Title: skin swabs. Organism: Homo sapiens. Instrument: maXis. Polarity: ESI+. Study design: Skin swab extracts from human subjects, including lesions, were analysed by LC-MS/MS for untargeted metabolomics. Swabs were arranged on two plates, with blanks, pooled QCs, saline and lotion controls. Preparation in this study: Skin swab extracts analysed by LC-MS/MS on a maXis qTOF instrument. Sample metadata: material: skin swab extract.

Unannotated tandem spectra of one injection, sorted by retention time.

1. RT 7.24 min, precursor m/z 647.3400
<peaks>
(647.3384; 100);
(527.3895; 11);
(528.3934; 4);
(567.3838; 2);
(195.0585; 1);
(327.1418; 1);
(239.0824; 1);
(177.1080; 1);
(567.4500; 1);
(559.2714; 1);
(568.4425; 1);
(316.2175; 1);
(543.3918; 1);
(569.3815; 1);
(147.1034; 1);
(459.2999; 1);
(568.4116; 1);
(221.1453; 1)
</peaks>

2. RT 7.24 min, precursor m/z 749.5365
<peaks>
(749.5363; 100);
(497.3651; 6);
(745.5822; 3);
(498.3614; 2);
(626.0723; 2);
(387.1866; 1);
(525.3002; 1);
(203.1284; 1);
(221.1426; 1);
(129.0578; 1);
(446.2350; 1);
(433.2312; 1);
(87.0400; 1);
(121.0828; 1);
(190.1467; 1);
(185.1504; 1);
(101.0955; 1);
(495.8619; 1)
</peaks>

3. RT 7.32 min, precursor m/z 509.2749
<peaks>
(509.2760; 100);
(466.3417; 28);
(465.3334; 20);
(507.3303; 16);
(129.0879; 11);
(191.1261; 10);
(258.1529; 9);
(147.1020; 8);
(149.0807; 8);
(506.3466; 8);
(215.1993; 8);
(231.1434; 8);
(453.2161; 8);
(161.1571; 8);
(161.1205; 7);
(127.1447; 7);
(427.3395; 6);
(103.0715; 6)
</peaks>

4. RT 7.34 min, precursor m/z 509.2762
<peaks>
(509.2778; 100);
(466.3333; 17);
(467.3459; 14);
(465.3371; 10);
(147.0997; 9);
(279.1929; 8);
(383.3100; 7);
(267.2737; 7);
(191.1246; 6);
(269.2548; 6);
(177.1124; 6);
(330.0877; 6);
(493.3964; 6);
(89.0617; 6);
(229.2363; 6);
(117.0856; 6);
(148.1002; 6);
(293.1936; 6)
</peaks>

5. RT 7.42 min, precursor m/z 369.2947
<peaks>
(369.2920; 100);
(327.2225; 14);
(345.2340; 6);
(328.2302; 5);
(324.3239; 2);
(367.2591; 1);
(177.0286; 1);
(347.2068; 1);
(199.0916; 1);
(109.0963; 1);
(319.8843; 1);
(331.2787; 1);
(366.9560; 1);
(257.1864; 1);
(333.2589; 1);
(331.3903; 1);
(328.2840; 1);
(327.0534; 1)
</peaks>

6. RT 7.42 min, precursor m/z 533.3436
<peaks>
(533.3426; 100);
(531.2621; 6);
(89.0574; 6);
(531.3472; 5);
(530.3856; 4);
(171.1760; 4);
(487.3185; 3);
(105.0722; 3);
(174.0858; 3);
(530.2985; 3);
(177.1132; 3);
(191.1270; 3);
(229.2092; 3);
(103.0792; 3);
(425.3692; 3);
(293.2040; 3);
(471.2950; 3);
(185.1867; 2)
</peaks>

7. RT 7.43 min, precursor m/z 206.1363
<peaks>
(206.1350; 100);
(170.1160; 15);
(188.1239; 13);
(102.0522; 9);
(159.1239; 6);
(133.0883; 6);
(89.0777; 6);
(179.0948; 5);
(189.1935; 2)
</peaks>

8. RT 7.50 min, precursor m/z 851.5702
<peaks>
(851.5711; 100);
(849.5947; 5);
(595.3297; 4);
(808.0324; 3);
(807.9886; 3);
(850.0572; 3);
(125.0592; 2);
(848.6255; 2);
(829.7192; 2);
(534.3373; 2);
(789.4043; 2);
(605.8960; 2);
(620.8917; 2);
(543.9753; 2);
(250.1063; 2);
(849.6540; 2);
(299.9508; 2);
(627.4091; 2)
</peaks>

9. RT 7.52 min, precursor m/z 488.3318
<peaks>
(488.3252; 100);
(486.2519; 53);
(485.2509; 33);
(129.0856; 9);
(131.1059; 7);
(249.1730; 6);
(187.1960; 6);
(199.0906; 6);
(229.1149; 5);
(486.3395; 5);
(133.0864; 5);
(431.2415; 5);
(185.1890; 5);
(485.3497; 5);
(331.1123; 5);
(373.2121; 4);
(141.0110; 4);
(449.3414; 4)
</peaks>

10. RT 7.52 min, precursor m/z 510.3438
<peaks>
(510.3399; 100);
(271.8498; 18);
(375.1903; 14);
(508.3465; 14);
(506.3403; 14);
(263.1609; 13);
(161.1182; 13);
(333.1973; 13);
(463.2911; 13);
(89.0590; 12);
(302.0394; 12);
(282.0670; 12);
(508.3939; 11);
(482.2957; 11);
(102.0597; 10);
(377.2131; 10);
(147.1076; 10);
(383.3244; 10)
</peaks>

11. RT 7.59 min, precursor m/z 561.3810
<peaks>
(561.3764; 100);
(559.4179; 28);
(229.2150; 18);
(185.1917; 12);
(171.1746; 8);
(250.1805; 6);
(163.1542; 5);
(357.0646; 5);
(559.3580; 5);
(148.1058; 5);
(263.1770; 4);
(542.6683; 4);
(101.0892; 4);
(147.1014; 4);
(252.1943; 4);
(273.2417; 4);
(558.9062; 4);
(348.1550; 4)
</peaks>

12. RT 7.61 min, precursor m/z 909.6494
<peaks>
(909.6477; 100);
(529.2732; 3);
(140.0626; 2);
(907.5623; 2);
(907.6196; 2);
(87.0784; 2);
(793.5675; 2);
(906.4269; 2);
(603.4215; 2);
(774.5475; 2);
(133.0823; 1);
(141.9920; 1);
(859.0363; 1);
(265.9865; 1);
(421.2647; 1);
(448.7180; 1);
(697.8217; 1);
(371.1649; 1)
</peaks>

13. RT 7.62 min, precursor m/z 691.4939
<peaks>
(691.4907; 100);
(194.1160; 10);
(688.4707; 10);
(281.0522; 9);
(469.3520; 9);
(215.1422; 9);
(486.2512; 9);
(131.1061; 8);
(551.3611; 8);
(233.1681; 8);
(448.3058; 8);
(689.4784; 8);
(372.0971; 7);
(381.2591; 7);
(219.1502; 7);
(672.4142; 7);
(446.3239; 7);
(205.1015; 7)
</peaks>

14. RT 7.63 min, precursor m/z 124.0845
<peaks>
(124.0842; 100);
(116.9687; 8)
</peaks>

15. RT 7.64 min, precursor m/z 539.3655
<peaks>
(539.3652; 100);
(498.2747; 12);
(133.0882; 11);
(229.2092; 11);
(327.1956; 10);
(185.1820; 8);
(273.2385; 6);
(317.2006; 6);
(461.2770; 6);
(191.1229; 6);
(145.1228; 6);
(537.4528; 6);
(344.2051; 6);
(221.1372; 6);
(471.2571; 5);
(531.3739; 5);
(510.3168; 5);
(266.9975; 5)
</peaks>

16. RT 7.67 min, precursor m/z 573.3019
<peaks>
(573.3060; 100);
(570.5303; 16);
(89.0578; 13);
(571.3361; 11);
(377.2289; 9);
(493.4055; 9);
(432.8027; 8);
(571.5394; 8);
(571.6230; 8);
(85.0999; 8);
(354.7891; 7);
(228.1978; 7);
(433.2489; 7);
(177.1128; 7);
(344.2644; 7);
(133.0868; 6);
(129.1322; 6);
(169.1974; 6)
</peaks>

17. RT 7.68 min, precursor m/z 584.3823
<peaks>
(584.3781; 100);
(581.9073; 21);
(582.3981; 16);
(133.0833; 9);
(377.2203; 9);
(505.3207; 7);
(299.1092; 6);
(379.2200; 5);
(461.2611; 5);
(131.0736; 5);
(545.3311; 5);
(505.2978; 5);
(441.3151; 5);
(269.2797; 4);
(502.3621; 4);
(159.0956; 4);
(574.9025; 4);
(218.0407; 4)
</peaks>

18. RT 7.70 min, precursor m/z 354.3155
<peaks>
(354.3163; 100);
(331.3020; 43);
(85.0989; 16);
(332.3067; 12);
(164.1167; 8);
(295.2933; 8);
(167.1234; 6);
(333.3252; 6);
(349.3232; 6);
(315.3122; 6);
(163.1146; 6);
(117.0690; 6);
(228.1121; 6);
(129.0724; 5);
(102.0820; 5);
(127.0881; 5);
(147.0808; 5);
(199.1889; 5)
</peaks>

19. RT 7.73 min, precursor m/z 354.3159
<peaks>
(331.3042; 100);
(332.3063; 36);
(147.0822; 19);
(313.2886; 19);
(336.3109; 13);
(314.3028; 13);
(116.0583; 11);
(131.0931; 9);
(113.0794; 9);
(77.0024; 9);
(295.2899; 8);
(99.1145; 8);
(209.1599; 7);
(314.8727; 7);
(176.0004; 7);
(91.0490; 7);
(183.1554; 7);
(349.3259; 7)
</peaks>

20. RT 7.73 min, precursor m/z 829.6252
<peaks>
(173.1513; 100);
(231.1943; 55);
(115.1067; 33);
(289.2399; 27);
(175.1256; 16);
(347.2818; 15);
(232.1949; 14);
(117.0877; 12);
(405.3156; 11);
(174.1535; 9);
(101.0949; 8);
(175.1582; 7);
(735.5184; 7);
(177.1220; 7);
(228.1202; 7);
(391.1675; 7);
(233.1976; 6);
(249.2018; 6)
</peaks>

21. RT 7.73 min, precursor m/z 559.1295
<peaks>
(101.0565; 100);
(559.1239; 95);
(227.1369; 75);
(489.3066; 61);
(283.0438; 58);
(529.2646; 56);
(133.0845; 52);
(421.2650; 51);
(147.0909; 50);
(287.0003; 50);
(521.3513; 50);
(557.3245; 50);
(102.0894; 48);
(243.2315; 46);
(543.3826; 40);
(487.7936; 38);
(534.3181; 38);
(225.0370; 38)
</peaks>

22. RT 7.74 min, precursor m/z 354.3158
<peaks>
(354.3173; 100);
(331.2981; 66);
(313.2857; 15);
(332.2999; 9);
(333.3121; 7);
(147.0762; 6);
(314.2873; 5);
(349.3093; 4);
(82.0702; 3);
(131.0842; 3);
(253.2993; 3);
(251.2685; 3);
(311.2710; 3);
(223.0982; 3);
(187.1486; 3);
(107.0491; 3);
(308.2564; 3);
(333.2857; 3)
</peaks>

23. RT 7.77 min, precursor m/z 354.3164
<peaks>
(354.3205; 100);
(331.3013; 81);
(313.2861; 34);
(332.3056; 22);
(147.0802; 17);
(99.0584; 17);
(235.2308; 12);
(229.1963; 11);
(352.3508; 10);
(127.0909; 9);
(93.0373; 9);
(115.0698; 9);
(315.2895; 8);
(295.2758; 8);
(296.3045; 8);
(131.0810; 7);
(173.1351; 7);
(272.9725; 7)
</peaks>

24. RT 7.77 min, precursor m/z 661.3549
<peaks>
(661.3510; 100);
(541.4073; 9);
(542.4086; 3);
(405.2884; 2);
(133.0834; 2);
(239.1486; 2);
(307.2063; 2);
(265.1033; 2);
(557.4073; 2);
(233.2157; 2);
(294.2136; 2);
(537.4023; 2);
(250.1777; 2);
(507.2790; 1);
(150.9430; 1);
(173.0803; 1);
(339.2015; 1);
(103.0727; 1)
</peaks>

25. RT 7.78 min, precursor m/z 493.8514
<peaks>
(117.0910; 100);
(223.1379; 71);
(81.0672; 67);
(484.3227; 62);
(236.1389; 54);
(147.1059; 54);
(205.1429; 51);
(228.1178; 51);
(485.3313; 47);
(219.1587; 46);
(230.2168; 46);
(405.7551; 44);
(431.3071; 43);
(339.2205; 41);
(85.0975; 36);
(133.0815; 34);
(396.2034; 30);
(371.3275; 27)
</peaks>

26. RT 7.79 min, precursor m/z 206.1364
<peaks>
(206.1352; 100);
(170.1136; 15);
(178.0729; 14);
(188.1218; 10);
(163.0993; 9);
(190.0999; 7)
</peaks>

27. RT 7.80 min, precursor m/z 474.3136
<peaks>
(474.3116; 100);
(198.1452; 20);
(311.1956; 20);
(389.1344; 17);
(363.2441; 16);
(133.0899; 16);
(273.2456; 14);
(269.1935; 14);
(226.0950; 14);
(457.3680; 14);
(174.9541; 13);
(428.1494; 13);
(208.9025; 13);
(167.1191; 12);
(306.2451; 12);
(409.2462; 12);
(311.0882; 11);
(427.3362; 11)
</peaks>

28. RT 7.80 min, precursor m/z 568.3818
<peaks>
(568.3867; 100);
(191.1269; 17);
(565.6475; 13);
(229.2137; 13);
(557.8857; 11);
(147.0963; 11);
(307.2209; 10);
(209.1844; 10);
(121.1001; 10);
(161.1156; 9);
(103.0761; 9);
(266.2604; 9);
(392.2711; 9);
(351.2981; 8);
(563.3041; 8);
(285.2742; 8);
(557.3818; 8);
(566.4070; 8)
</peaks>

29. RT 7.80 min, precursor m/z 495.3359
<peaks>
(171.1738; 100);
(115.0761; 85);
(479.3979; 80);
(475.7887; 75);
(447.3379; 74);
(89.0592; 65);
(219.1715; 60);
(274.1759; 59);
(475.4115; 54);
(133.0835; 52);
(101.0920; 51);
(191.1764; 50);
(251.1834; 49);
(229.0542; 44);
(226.1998; 43);
(330.1851; 41);
(492.4594; 41);
(286.1410; 40)
</peaks>

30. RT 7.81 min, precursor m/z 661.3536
<peaks>
(661.3545; 100);
(581.4639; 18);
(541.4014; 11);
(582.4607; 8);
(177.1080; 6);
(115.0738; 5);
(145.1214; 5);
(201.1308; 5);
(658.9181; 5);
(505.8395; 4);
(185.2052; 4);
(412.8203; 4);
(599.4161; 4);
(652.9591; 4);
(596.3543; 4);
(330.1998; 4);
(659.8452; 4);
(581.3981; 4)
</peaks>

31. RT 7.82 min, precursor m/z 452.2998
<peaks>
(379.3087; 100);
(232.1257; 86);
(406.8375; 84);
(219.1451; 81);
(267.1718; 80);
(429.2079; 76);
(259.2307; 74);
(332.2860; 74);
(353.7569; 62);
(341.8131; 60);
(189.1633; 58);
(266.2664; 47);
(450.3471; 44);
(161.1137; 39);
(242.8509; 14)
</peaks>

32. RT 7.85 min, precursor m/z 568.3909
<peaks>
(568.3832; 100);
(117.0931; 14);
(565.6448; 13);
(199.1611; 10);
(89.0583; 9);
(103.0750; 9);
(347.2017; 9);
(121.0973; 8);
(145.1164; 8);
(565.8464; 8);
(534.4353; 8);
(147.0918; 8);
(243.2329; 7);
(263.1911; 7);
(565.6971; 7);
(185.1860; 7);
(403.2635; 7);
(340.7198; 7)
</peaks>

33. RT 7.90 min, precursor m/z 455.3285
<peaks>
(173.1500; 100);
(115.1110; 81);
(174.1548; 48);
(231.1927; 39);
(289.2311; 35);
(348.2827; 33);
(101.0977; 32);
(214.1648; 31);
(228.1201; 30);
(445.2928; 30);
(347.2802; 29);
(369.2569; 28);
(185.1368; 26);
(82.0289; 26);
(398.1934; 24);
(372.2467; 23);
(447.2933; 23);
(233.1744; 23)
</peaks>

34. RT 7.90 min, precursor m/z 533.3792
<peaks>
(533.3771; 100);
(228.1657; 8);
(531.3398; 8);
(313.1910; 7);
(530.4077; 6);
(407.2349; 5);
(191.1282; 5);
(291.2233; 5);
(230.2131; 4);
(531.8433; 4);
(431.2747; 4);
(345.3074; 4);
(125.1326; 4);
(229.2124; 4);
(242.1446; 4);
(451.6987; 4);
(446.2703; 4);
(341.0490; 4)
</peaks>

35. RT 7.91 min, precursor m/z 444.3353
<peaks>
(117.0896; 100);
(175.1280; 41);
(233.1723; 25);
(115.1103; 18);
(173.1500; 18);
(99.0878; 16);
(291.2117; 16);
(425.3696; 14);
(425.2898; 12);
(101.0492; 12);
(309.2219; 12);
(101.0991; 11);
(117.1128; 10);
(246.1358; 10);
(408.3047; 9);
(173.1225; 8);
(349.2514; 8);
(343.9890; 7)
</peaks>

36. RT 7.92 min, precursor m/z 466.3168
<peaks>
(466.3127; 100);
(173.1532; 14);
(226.2107; 8);
(408.1859; 6);
(265.9267; 6);
(116.1196; 5);
(138.9048; 5);
(115.1098; 5);
(117.0879; 5);
(167.1107; 5);
(463.3568; 5);
(451.4545; 5);
(131.1063; 4);
(185.1844; 4);
(450.8116; 4);
(269.2502; 4);
(278.8045; 4);
(301.2121; 4)
</peaks>

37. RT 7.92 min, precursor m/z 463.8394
<peaks>
(115.1109; 100);
(213.1684; 67);
(347.1687; 46);
(207.0310; 45);
(280.7949; 45);
(232.1033; 38);
(172.9368; 38);
(95.0845; 35);
(231.1784; 33);
(388.2434; 33);
(337.2142; 33);
(417.2830; 32);
(429.2988; 32);
(387.2281; 30);
(297.8247; 29);
(360.2044; 27);
(309.2397; 25);
(233.1631; 24)
</peaks>

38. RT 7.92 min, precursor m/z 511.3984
<peaks>
(261.2177; 100);
(193.1166; 59);
(319.2633; 57);
(511.4001; 44);
(228.1164; 37);
(320.2580; 29);
(262.2195; 28);
(145.1167; 27);
(117.0870; 25);
(175.1326; 21);
(103.0787; 21);
(217.9691; 21);
(136.0801; 20);
(216.0634; 20);
(439.3054; 20);
(127.1453; 19);
(503.3122; 19);
(177.1257; 18)
</peaks>

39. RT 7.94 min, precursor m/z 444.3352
<peaks>
(117.0849; 100);
(233.1734; 44);
(291.2104; 40);
(255.0412; 31);
(115.0700; 31);
(158.9961; 28);
(118.0950; 27);
(226.0988; 25);
(442.3523; 25);
(406.2376; 25);
(309.2511; 23);
(267.1272; 22);
(366.2087; 22);
(320.1522; 22);
(175.1312; 22);
(383.7463; 18);
(115.1094; 18);
(210.0826; 18)
</peaks>

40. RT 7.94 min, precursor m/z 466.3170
<peaks>
(466.3185; 100);
(431.1873; 14);
(111.1146; 13);
(229.1140; 11);
(387.2333; 11);
(255.1498; 10);
(355.2404; 10);
(147.9981; 10);
(311.9078; 9);
(133.0687; 9);
(115.0708; 8);
(217.8984; 8);
(115.1229; 7);
(359.0981; 7);
(333.8113; 6);
(133.0876; 6);
(368.7960; 6);
(372.2422; 6)
</peaks>

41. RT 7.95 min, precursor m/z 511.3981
<peaks>
(261.2237; 100);
(511.3906; 36);
(319.2542; 36);
(320.2586; 28);
(127.1456; 23);
(115.0715; 17);
(193.1223; 17);
(177.1246; 15);
(382.2776; 15);
(131.1168; 14);
(163.1126; 14);
(431.2888; 14);
(235.1528; 13);
(117.0747; 13);
(436.3471; 13);
(153.0922; 12);
(269.1688; 12);
(87.0458; 12)
</peaks>

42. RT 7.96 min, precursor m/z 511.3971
<peaks>
(261.2189; 100);
(262.2184; 47);
(320.2663; 46);
(175.1319; 32);
(319.2607; 32);
(177.1252; 29);
(303.2684; 28);
(175.1136; 25);
(191.1317; 23);
(262.2437; 22);
(150.9121; 22);
(377.3073; 20);
(193.1171; 18);
(228.1115; 17);
(338.7850; 17);
(87.0794; 17);
(385.1932; 16);
(215.9738; 15)
</peaks>

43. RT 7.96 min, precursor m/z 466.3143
<peaks>
(466.3120; 100);
(189.0071; 21);
(81.0306; 20);
(298.8548; 20);
(272.2595; 19);
(210.1071; 17);
(131.0720; 16);
(195.0938; 16);
(300.0511; 16);
(420.9934; 16);
(177.1025; 15);
(463.3382; 15);
(367.7921; 14);
(464.3247; 13);
(449.3897; 13);
(300.2944; 12);
(347.2716; 11);
(390.7771; 9)
</peaks>

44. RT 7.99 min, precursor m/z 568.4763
<peaks>
(568.4755; 100);
(551.4410; 48);
(245.1655; 34);
(548.3633; 23);
(394.7222; 20);
(121.0969; 18);
(236.0555; 18);
(565.5374; 17);
(228.1189; 16);
(463.3931; 16);
(242.8499; 16);
(266.7878; 15);
(400.0528; 15);
(161.1148; 14);
(551.4961; 14);
(344.9864; 13);
(328.0796; 12);
(566.4150; 11)
</peaks>

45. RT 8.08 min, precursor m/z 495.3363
<peaks>
(495.3384; 100);
(475.3958; 6);
(275.9438; 6);
(115.0795; 6);
(493.1583; 5);
(418.2950; 5);
(291.2187; 4);
(132.1083; 4);
(439.2920; 4);
(251.1935; 4);
(488.3291; 4);
(158.0120; 4);
(421.8230; 4);
(493.2973; 4);
(363.8445; 3);
(194.9080; 3);
(492.7155; 3);
(381.8003; 3)
</peaks>

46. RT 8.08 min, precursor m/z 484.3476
<peaks>
(173.1486; 100);
(117.0870; 59);
(115.1105; 33);
(233.1733; 22);
(255.1637; 21);
(271.1653; 21);
(330.0932; 19);
(429.2739; 18);
(443.3883; 17);
(407.3645; 17);
(430.2740; 17);
(192.1221; 16);
(203.1795; 15);
(211.2095; 15);
(173.1749; 14);
(305.2243; 14);
(205.1876; 14);
(214.1572; 14)
</peaks>

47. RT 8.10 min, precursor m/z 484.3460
<peaks>
(173.1497; 100);
(115.1108; 62);
(231.1967; 28);
(81.0285; 22);
(311.2171; 21);
(429.2837; 20);
(443.3795; 19);
(117.0909; 17);
(307.2443; 15);
(116.1088; 15);
(232.1953; 15);
(347.2698; 12);
(369.2616; 12);
(407.3600; 12);
(243.1720; 11);
(119.0986; 10);
(371.2328; 10);
(173.1865; 10)
</peaks>

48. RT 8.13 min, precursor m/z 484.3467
<peaks>
(115.1107; 100);
(173.1501; 61);
(429.2830; 28);
(185.1289; 28);
(289.2350; 23);
(347.2718; 23);
(231.1952; 21);
(117.0887; 19);
(232.1988; 17);
(116.1056; 17);
(175.1324; 16);
(214.1528; 15);
(349.2557; 14);
(81.0137; 13);
(249.2043; 13);
(369.2610; 13);
(371.2352; 12);
(156.1333; 11)
</peaks>

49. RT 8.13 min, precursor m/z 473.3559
<peaks>
(117.0887; 100);
(175.1287; 62);
(115.1086; 37);
(233.1702; 26);
(173.1496; 22);
(291.2174; 19);
(234.1733; 13);
(99.0789; 8);
(306.1371; 8);
(174.1505; 6);
(349.2718; 6);
(171.0134; 6);
(471.3931; 6);
(299.0797; 6);
(392.1279; 6);
(118.0894; 6);
(206.8823; 5);
(140.0583; 5)
</peaks>

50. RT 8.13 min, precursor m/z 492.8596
<peaks>
(115.1124; 100);
(173.1545; 62);
(445.2772; 40);
(117.0888; 32);
(214.1527; 28);
(347.2727; 26);
(485.3432; 25);
(301.2148; 25);
(135.1022; 24);
(213.1075; 24);
(183.1686; 24);
(484.8746; 22);
(233.1725; 22);
(445.1655; 21);
(446.2742; 20);
(80.9436; 20);
(477.8137; 19);
(175.1318; 18)
</peaks>

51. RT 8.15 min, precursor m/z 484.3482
<peaks>
(173.1522; 100);
(115.1105; 62);
(81.0301; 40);
(369.2542; 38);
(174.1542; 33);
(175.1248; 30);
(290.2373; 25);
(231.1952; 25);
(117.0877; 20);
(161.1104; 17);
(370.2704; 15);
(289.2346; 15);
(139.0677; 14);
(301.2093; 14);
(195.1192; 14);
(209.7872; 14);
(329.2085; 14);
(311.2234; 13)
</peaks>

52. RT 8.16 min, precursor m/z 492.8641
<peaks>
(115.1091; 100);
(173.1485; 61);
(214.1545; 44);
(81.0305; 30);
(334.2113; 29);
(387.2764; 27);
(255.1566; 25);
(203.1598; 24);
(231.1980; 23);
(159.0659; 22);
(301.2097; 22);
(476.4014; 22);
(228.1161; 22);
(447.2946; 20);
(329.2240; 20);
(474.1120; 19);
(159.1367; 18);
(325.8268; 16)
</peaks>

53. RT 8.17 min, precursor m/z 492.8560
<peaks>
(484.3397; 100);
(487.8179; 90);
(214.1488; 84);
(227.9907; 82);
(271.1418; 80);
(228.1105; 79);
(177.1057; 77);
(331.2040; 66);
(173.1536; 61);
(431.8456; 60);
(232.8070; 58);
(467.8481; 56);
(284.8100; 55);
(280.7975; 54);
(491.1959; 46);
(435.0348; 41);
(217.9025; 28);
(216.2736; 26)
</peaks>

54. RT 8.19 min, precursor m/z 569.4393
<peaks>
(261.2184; 100);
(319.2603; 86);
(163.1122; 38);
(233.1719; 26);
(567.3484; 19);
(165.1168; 18);
(230.0372; 18);
(262.2230; 18);
(187.1420; 17);
(85.0985; 16);
(117.0900; 16);
(127.1501; 14);
(134.0849; 13);
(327.3437; 13);
(128.9482; 13);
(148.1020; 13);
(395.2672; 12);
(342.2125; 12)
</peaks>

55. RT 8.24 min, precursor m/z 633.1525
<peaks>
(633.1495; 100);
(373.0958; 7);
(371.0972; 7);
(224.0658; 6);
(358.0707; 6);
(631.3775; 5);
(299.0568; 5);
(357.0588; 5);
(210.0390; 4);
(469.0066; 4);
(266.9986; 4);
(205.1431; 4);
(247.1328; 4);
(355.0648; 4);
(273.1704; 4);
(147.0956; 4);
(87.0402; 4);
(86.1009; 3)
</peaks>

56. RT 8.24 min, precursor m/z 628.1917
<peaks>
(371.0997; 100);
(355.0676; 89);
(626.4315; 37);
(373.0922; 36);
(299.0593; 34);
(285.0047; 32);
(281.0546; 24);
(223.0614; 22);
(372.0993; 20);
(429.0801; 20);
(287.0121; 19);
(357.0702; 18);
(265.0220; 18);
(374.0961; 16);
(356.0637; 16);
(359.0328; 15);
(208.0298; 14);
(239.0949; 13)
</peaks>

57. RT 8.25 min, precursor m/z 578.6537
<peaks>
(578.6595; 100);
(326.3744; 15);
(177.1104; 9);
(89.0622; 7);
(561.3323; 6);
(298.3430; 6);
(334.8071; 6);
(576.7109; 6);
(205.1427; 5);
(97.0987; 5);
(577.0457; 5);
(573.3804; 5);
(576.8763; 5);
(416.0281; 5);
(441.2193; 5);
(344.2593; 5);
(546.8852; 4);
(299.3523; 4)
</peaks>

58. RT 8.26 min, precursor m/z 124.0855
<peaks>
(124.0859; 100);
(106.2075; 2)
</peaks>

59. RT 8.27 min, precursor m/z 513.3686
<peaks>
(173.1545; 100);
(115.1105; 49);
(371.2517; 37);
(347.2755; 36);
(272.1933; 30);
(175.1323; 26);
(473.2485; 22);
(279.1797; 20);
(117.0960; 18);
(214.1496; 17);
(289.2441; 17);
(228.1097; 16);
(405.3213; 16);
(233.1584; 15);
(369.2674; 14);
(487.3091; 14);
(291.2188; 13);
(231.1949; 13)
</peaks>

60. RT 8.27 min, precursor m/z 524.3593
<peaks>
(524.3616; 100);
(522.5964; 8);
(513.8970; 5);
(231.1917; 5);
(98.9159; 4);
(270.3069; 4);
(333.3031; 4);
(381.3200; 4);
(465.3730; 4);
(117.0884; 4);
(243.1785; 3);
(185.1800; 3);
(295.2979; 3);
(243.2278; 3);
(507.4140; 3);
(191.8969; 3);
(161.1125; 3);
(505.3327; 2)
</peaks>

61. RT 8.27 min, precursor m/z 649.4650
<peaks>
(649.4655; 100);
(647.5251; 6);
(647.4520; 6);
(646.4823; 6);
(576.9031; 6);
(631.4224; 5);
(203.1167; 5);
(547.3388; 5);
(272.1480; 5);
(103.0731; 4);
(646.5317; 4);
(81.0278; 4);
(143.1052; 4);
(164.1150; 4);
(280.1798; 4);
(227.2018; 4);
(384.2862; 4);
(184.0949; 4)
</peaks>

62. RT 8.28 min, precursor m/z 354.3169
<peaks>
(354.3186; 100);
(331.3001; 58);
(313.2901; 14);
(332.3047; 11);
(99.0626; 6);
(129.0720; 5);
(336.3143; 5);
(117.0703; 4);
(147.0790; 4);
(95.0120; 4);
(131.0858; 4);
(349.3099; 4);
(121.0656; 3);
(89.0437; 3);
(333.2939; 3);
(75.0221; 3);
(331.3661; 2);
(335.2164; 2)
</peaks>

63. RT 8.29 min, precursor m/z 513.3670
<peaks>
(173.1507; 100);
(115.1102; 65);
(81.0285; 29);
(117.0890; 27);
(214.1566; 25);
(231.1920; 25);
(429.2844; 24);
(347.2739; 18);
(289.2361; 15);
(371.2583; 14);
(445.3206; 11);
(174.1563; 11);
(186.1286; 10);
(229.1281; 10);
(175.1295; 10);
(308.8166; 9);
(347.3952; 8);
(162.9096; 8)
</peaks>

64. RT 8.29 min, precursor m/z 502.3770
<peaks>
(117.0895; 100);
(175.1301; 76);
(173.1512; 63);
(115.1106; 55);
(233.1720; 36);
(499.3964; 14);
(101.0939; 13);
(349.2739; 10);
(291.2135; 10);
(115.0742; 8);
(234.1739; 7);
(173.1110; 5);
(500.4014; 5);
(118.0931; 5);
(175.1879; 4);
(116.0855; 4);
(99.0810; 4);
(159.1441; 4)
</peaks>

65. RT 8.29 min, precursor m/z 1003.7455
<peaks>
(173.1513; 100);
(231.1947; 36);
(115.1102; 30);
(289.2352; 22);
(347.2794; 18);
(1003.7487; 18);
(117.0899; 13);
(174.1553; 11);
(175.1302; 10);
(233.1732; 10);
(407.2989; 6);
(405.3191; 6);
(463.3632; 5);
(232.2036; 5);
(291.2150; 5);
(173.1112; 5);
(639.4688; 5);
(365.2919; 4)
</peaks>

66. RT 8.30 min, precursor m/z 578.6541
<peaks>
(326.3742; 100);
(575.3917; 56);
(576.3749; 54);
(576.8964; 53);
(298.3457; 48);
(418.3661; 34);
(185.1912; 33);
(521.6128; 32);
(190.9012; 31);
(294.8748; 28);
(575.8907; 28);
(481.3432; 28);
(278.2787; 26);
(117.0910; 26);
(409.2786; 25);
(304.2978; 24);
(537.3004; 23);
(197.1691; 22)
</peaks>

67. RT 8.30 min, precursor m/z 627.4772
<peaks>
(261.2178; 100);
(319.2628; 57);
(371.1017; 43);
(223.0644; 34);
(262.2225; 28);
(627.4755; 28);
(115.0758; 25);
(377.2995; 24);
(624.4230; 18);
(320.2607; 16);
(355.0809; 16);
(175.1328; 15);
(117.0909; 13);
(132.1042; 12);
(251.1722; 11);
(229.2154; 11);
(430.0772; 11);
(356.0778; 11)
</peaks>

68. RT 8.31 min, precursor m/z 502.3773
<peaks>
(117.0886; 100);
(175.1317; 94);
(115.1102; 53);
(173.1523; 46);
(233.1730; 36);
(115.0753; 12);
(231.1954; 10);
(291.2158; 8);
(174.1609; 8);
(349.2554; 7);
(176.1376; 7);
(119.0943; 6);
(234.1756; 6);
(407.3013; 5);
(251.1907; 5);
(174.1453; 4);
(350.2531; 4);
(101.0922; 4)
</peaks>

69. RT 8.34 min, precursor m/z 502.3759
<peaks>
(117.0895; 100);
(175.1319; 70);
(173.1519; 45);
(115.1094; 35);
(233.1745; 34);
(115.0738; 19);
(118.0940; 19);
(101.0958; 15);
(176.1347; 10);
(291.2167; 9);
(87.0415; 8);
(99.0793; 7);
(234.1798; 7);
(117.1125; 6);
(367.3159; 6);
(146.1117; 5);
(200.0033; 5);
(173.1142; 5)
</peaks>

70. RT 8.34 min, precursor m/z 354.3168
<peaks>
(354.3187; 100);
(331.3024; 66);
(332.3043; 19);
(313.2986; 17);
(97.0968; 16);
(113.0793; 16);
(133.1020; 15);
(272.8779; 13);
(314.2912; 13);
(240.0542; 12);
(271.1008; 11);
(110.0721; 11);
(147.0884; 11);
(251.2724; 11);
(99.0611; 10);
(349.3117; 9);
(161.1020; 8);
(135.0800; 8)
</peaks>

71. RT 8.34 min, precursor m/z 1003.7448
<peaks>
(173.1524; 100);
(231.1941; 57);
(115.1104; 41);
(289.2360; 26);
(174.1577; 16);
(117.0874; 12);
(101.0946; 10);
(347.2808; 10);
(405.3232; 10);
(175.1329; 9);
(233.1788; 7);
(232.1979; 7);
(290.2393; 6);
(231.2427; 5);
(159.1361; 4);
(347.2339; 4);
(291.2141; 4);
(541.3945; 4)
</peaks>

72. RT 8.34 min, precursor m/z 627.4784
<peaks>
(261.2209; 100);
(319.2612; 46);
(117.0891; 13);
(177.1253; 12);
(281.0543; 10);
(127.1456; 10);
(233.1762; 9);
(377.3011; 9);
(262.2223; 9);
(320.2630; 7);
(314.1475; 7);
(309.2046; 6);
(133.0605; 6);
(173.1350; 6);
(194.1506; 6);
(355.0656; 6);
(175.1315; 5);
(499.3838; 5)
</peaks>

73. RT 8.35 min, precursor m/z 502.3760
<peaks>
(117.0895; 100);
(175.1304; 83);
(115.1099; 51);
(173.1519; 43);
(233.1722; 25);
(291.2227; 13);
(115.0740; 9);
(234.1814; 9);
(101.0940; 9);
(158.1118; 8);
(174.1549; 7);
(176.1327; 6);
(116.1094; 6);
(349.2575; 6);
(367.2648; 5);
(233.2011; 5);
(118.0944; 5);
(157.1252; 5)
</peaks>

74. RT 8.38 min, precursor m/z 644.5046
<peaks>
(261.2217; 100);
(644.5054; 84);
(627.4916; 46);
(628.4767; 30);
(439.3495; 29);
(233.1668; 22);
(641.9310; 20);
(319.0985; 19);
(300.1210; 18);
(117.0924; 18);
(305.9619; 18);
(416.2792; 18);
(343.0085; 17);
(562.6376; 16);
(266.2514; 16);
(234.1908; 15);
(366.7870; 15);
(377.2505; 15)
</peaks>
